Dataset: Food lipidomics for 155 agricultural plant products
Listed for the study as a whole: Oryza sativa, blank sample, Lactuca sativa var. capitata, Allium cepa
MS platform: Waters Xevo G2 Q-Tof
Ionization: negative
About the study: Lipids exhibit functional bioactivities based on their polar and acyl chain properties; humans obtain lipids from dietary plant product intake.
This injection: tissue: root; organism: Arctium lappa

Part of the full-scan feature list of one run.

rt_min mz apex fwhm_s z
8.04 136.0565 4.1e2 1 -
8.04 734.4594 2.8e2 2 -
8.05 322.7124 2.3e2 3 -
8.05 670.4568 2.7e2 3 -
8.05 187.9445 1.7e2 2 -
8.06 158.9750 1.7e2 2 -
8.06 107.0244 1.6e2 2 -
8.06 791.4188 3.5e2 2 -
8.07 219.8479 2.2e2 2 -
8.07 137.0384 1.6e2 1 -
8.09 100.9340 2.0e2 1 -
8.09 758.4523 1.6e2 1 -
8.10 137.0130 2.1e2 1 -
8.10 833.5201 1.4e2 1 -
8.10 197.8077 2.7e2 2 -
8.10 106.0396 2.2e2 1 -
8.10 148.0515 1.7e2 2 -
8.10 755.4344 1.5e2 2 -
8.11 195.8133 2.9e2 1 -
8.11 100.9322 2.4e2 1 -
8.11 699.4982 2.4e2 3 -
8.11 691.4268 1.4e2 2 -
8.12 199.8043 1.5e2 2 -
8.12 673.4631 2.8e2 3 -
8.12 187.9432 2.3e2 2 -
8.13 134.0352 2.2e2 2 -
8.14 691.4420 3.6e2 1 -
8.14 106.0421 4.0e2 2 -
8.14 753.4240 2.8e2 1 -
8.14 754.4244 2.4e2 1 -
8.14 758.4629 2.2e2 1 1
8.15 320.7196 2.4e2 5 -
8.15 146.9679 1.6e2 3 -
8.15 694.4590 4.1e2 3 -
8.15 187.9436 2.3e2 2 -
8.15 128.0359 1.4e2 2 -
8.15 137.0108 1.7e2 4 -
8.16 158.9747 2.1e2 2 -
8.16 674.4941 1.8e2 2 -
8.16 815.4186 1.6e2 3 -
8.17 197.8069 3.3e2 5 -
8.17 139.0081 1.9e2 2 -
8.18 142.8793 4.3e2 2 -
8.18 791.4097 2.1e2 3 -
8.18 124.0505 2.3e2 1 -
8.18 199.8042 2.2e2 4 -
8.18 221.8455 2.1e2 3 -
8.18 121.0257 2.0e2 1 -
8.19 763.4411 3.1e2 1 -
8.19 100.9340 3.0e2 3 -
8.19 123.0549 2.0e2 3 -
8.19 226.9000 1.6e2 1 -
8.19 144.8828 2.9e2 6 -
8.20 195.8143 4.1e2 1 -
8.20 158.9781 2.9e2 1 -
8.21 216.9056 3.2e2 1 -
8.21 320.7131 3.1e2 5 -
8.21 758.4569 3.6e2 2 -
8.22 195.8095 2.1e2 2 -
8.22 694.4424 4.3e2 3 -
8.22 698.4796 4.0e2 2 -
8.23 672.4610 4.1e2 1 -
8.24 767.4222 2.0e2 2 -
8.24 125.0363 1.9e2 2 -
8.24 127.0498 3.4e2 1 -
8.24 870.6191 1.6e2 2 -
8.24 780.4340 1.4e2 4 -
8.25 168.9885 2.2e2 1 -
8.25 792.4271 2.1e2 2 -
8.26 158.9734 2.1e2 2 -
8.26 134.0362 1.7e2 3 -
8.26 137.0361 1.6e2 2 -
8.27 694.4545 4.5e2 7 -
8.28 123.0544 2.2e2 1 -
8.28 216.9081 1.8e2 2 -
8.28 697.4785 5.1e2 3 -
8.28 430.6319 3.0e2 2 -
8.28 696.4595 5.3e2 2 -
8.28 731.4269 2.8e2 1 -
8.30 130.0374 1.9e2 2 -
8.30 756.4366 2.6e2 2 -
8.30 691.4358 3.5e2 3 -
8.30 673.4700 2.7e2 2 -
8.30 112.9969 1.5e2 1 -
8.30 112.9846 1.5e2 2 -
8.31 753.4196 2.2e2 2 -
8.31 195.8098 1.8e2 4 -
8.31 197.8091 4.3e2 2 -
8.32 670.4377 3.0e2 3 -
8.32 216.9106 2.3e2 2 -
8.32 100.9324 3.1e2 4 -
8.33 324.7140 1.9e2 4 -
8.33 318.7190 1.5e2 4 -
8.33 144.8780 2.7e2 2 -
8.33 146.8777 1.7e2 1 -
8.33 181.9381 1.7e2 2 -
8.34 106.0419 2.7e2 5 -
8.34 780.4611 2.2e2 2 -
8.34 112.9989 1.7e2 2 -
8.34 124.0575 1.6e2 2 -
8.34 767.4086 1.9e2 3 -
8.34 158.9726 1.8e2 3 -
8.35 194.0792 1.5e2 1 -
8.35 697.4902 4.6e2 1 -
8.35 124.0487 1.6e2 3 -
8.36 139.0046 2.0e2 1 -
8.36 756.4455 4.1e2 2 -
8.36 322.7144 3.6e2 3 -
8.36 813.3982 1.8e2 3 -
8.37 670.4577 2.5e2 2 -
8.37 793.4486 2.2e2 1 -
8.37 187.9442 1.7e2 6 -
8.37 150.0711 1.6e2 2 -
8.37 137.0351 1.8e2 3 -
8.38 697.4771 5.5e2 8 -
8.38 485.2787 2.4e2 2 -
8.38 694.4593 4.6e2 3 -
8.38 791.4169 3.4e2 1 -
8.38 673.4776 3.0e2 4 -
8.38 219.8453 2.6e2 1 -
8.39 157.9343 1.7e2 4 -
8.39 318.7264 1.6e2 1 -
8.40 158.9754 1.9e2 2 -
8.40 697.4831 2.6e2 2 -
8.41 106.0404 3.2e2 2 -
8.41 793.4335 3.4e2 1 -
8.41 148.0531 2.3e2 6 -
8.41 320.7230 2.3e2 2 -
8.42 124.0502 2.1e2 3 -
8.42 197.8062 1.7e2 3 -
8.43 142.8821 3.3e2 4 -
8.44 755.4283 2.1e2 3 -
8.45 763.4502 2.0e2 1 -
8.45 691.4298 2.1e2 1 -
8.45 158.9770 1.5e2 2 -
8.46 134.0338 2.3e2 1 -
8.46 791.4299 2.3e2 1 -
8.46 201.9565 2.2e2 1 -
8.46 148.0485 1.4e2 3 -
8.46 670.4582 3.0e2 2 -
8.46 780.4472 1.6e2 2 -
8.47 100.9325 2.4e2 8 -
8.47 428.6278 1.4e2 2 -
8.47 694.4547 4.1e2 10 -
8.48 146.9667 2.0e2 2 -
8.49 791.4144 2.9e2 2 -
8.49 146.8777 2.8e2 2 -
8.49 769.4231 2.5e2 1 -
8.49 698.4837 1.7e2 3 -
8.49 195.8111 1.7e2 1 -
8.50 142.8851 3.7e2 1 -
8.50 753.4359 1.8e2 4 -
8.51 672.4660 5.4e2 4 -
8.51 756.4348 2.5e2 3 -
8.51 138.0167 1.5e2 3 -
8.51 158.9767 2.0e2 3 -
8.52 134.0353 2.7e2 2 -
8.52 139.0035 2.2e2 3 -
8.52 127.0493 2.0e2 6 -
8.53 320.7142 3.2e2 4 -
8.53 815.4006 2.2e2 1 -
8.53 199.8038 1.6e2 3 -
8.53 197.8056 2.6e2 3 -
8.54 124.0504 4.6e2 1 -
8.54 123.0562 3.0e2 1 -
8.54 148.0506 2.8e2 1 -
8.54 673.4810 2.8e2 2 -
8.54 691.4390 2.6e2 1 -
8.54 144.8843 2.0e2 4 -
8.55 694.4433 5.6e2 3 -
8.55 754.4323 2.5e2 1 -
8.55 322.7166 3.1e2 2 -
8.55 324.7136 1.7e2 3 -
8.56 134.0373 1.5e2 3 -
8.56 769.4409 2.2e2 2 -
8.56 169.8740 1.6e2 3 -
8.56 158.9707 2.5e2 3 -
8.57 670.4412 3.5e2 2 -
8.57 197.8108 3.0e2 1 -
8.57 160.8436 2.0e2 2 -
8.57 226.8963 1.9e2 2 -
8.57 216.9082 1.6e2 2 -
8.58 142.8831 3.4e2 2 -
8.58 432.6292 1.9e2 3 -
8.58 130.0393 1.8e2 2 -
8.58 146.9678 1.6e2 2 -
8.59 195.8112 2.5e2 4 -
8.59 793.4249 2.5e2 2 -
8.59 670.4539 2.8e2 3 -
8.59 137.0074 1.8e2 2 -
8.59 770.4245 2.5e2 1 -
8.60 197.8041 2.8e2 2 -
8.60 123.0561 2.6e2 4 -
8.60 144.8819 3.4e2 1 -
8.60 322.7107 2.2e2 2 -
8.61 755.4189 2.3e2 1 -
8.61 673.4759 2.8e2 5 -
8.62 791.4090 2.7e2 2 -
8.63 106.0412 2.4e2 7 -
8.63 182.8411 2.8e2 2 -
